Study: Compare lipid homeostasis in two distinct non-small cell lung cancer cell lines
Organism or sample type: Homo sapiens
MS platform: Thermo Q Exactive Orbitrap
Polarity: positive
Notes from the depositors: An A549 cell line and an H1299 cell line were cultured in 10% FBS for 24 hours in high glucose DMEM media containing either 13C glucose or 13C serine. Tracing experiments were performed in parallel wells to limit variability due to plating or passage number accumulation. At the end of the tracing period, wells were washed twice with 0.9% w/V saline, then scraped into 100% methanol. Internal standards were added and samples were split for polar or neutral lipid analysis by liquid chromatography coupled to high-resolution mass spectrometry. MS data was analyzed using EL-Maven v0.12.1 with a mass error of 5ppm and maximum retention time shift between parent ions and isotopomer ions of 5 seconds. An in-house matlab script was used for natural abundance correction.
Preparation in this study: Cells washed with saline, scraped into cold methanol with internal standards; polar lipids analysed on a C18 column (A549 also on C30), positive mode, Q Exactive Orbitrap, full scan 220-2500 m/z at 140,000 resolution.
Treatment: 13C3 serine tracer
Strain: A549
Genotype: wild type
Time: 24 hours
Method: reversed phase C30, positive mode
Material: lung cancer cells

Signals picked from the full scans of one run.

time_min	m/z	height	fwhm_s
19.96	680.704	3.1e5	8
19.96	759.746	2.3e5	5
19.96	548.503	2.0e5	9
19.96	293.174	1.8e5	17
19.96	1016.922	1.6e5	9
19.97	953.863	4.3e5	5
19.97	403.368	3.8e5	8
19.97	798.782	3.3e5	8
19.97	741.706	3.3e5	14
19.97	792.647	3.0e5	3
19.97	480.308	2.9e5	8
19.97	905.699	2.8e5	9
19.97	505.509	2.8e5	12
19.97	1593.437	2.7e5	3
19.97	519.405	2.3e5	12
19.97	824.594	2.0e5	5
19.99	753.428	4.4e5	4
19.99	730.352	4.1e5	4
19.99	764.616	2.9e5	4
19.99	646.613	2.6e5	4
19.99	835.667	2.5e5	11
19.99	401.324	1.6e5	25
19.99	837.673	1.6e5	6
20.00	679.575	3.0e5	16
20.00	736.542	1.6e5	8
20.02	817.698	1.7e5	4
20.02	551.240	1.6e5	6
20.02	609.592	1.4e5	13
20.03	784.666	3.1e5	4
20.03	421.201	1.8e5	7
20.03	450.357	1.6e5	21
20.05	616.462	1.8e5	19
20.06	269.211	1.4e5	46
20.09	980.277	3.3e5	5
20.09	763.765	3.3e5	7
20.09	548.426	1.8e5	8
20.09	1313.195	1.7e5	4
20.09	384.274	1.5e5	21
20.09	718.645	1.4e5	12
20.12	961.831	4.4e5	6
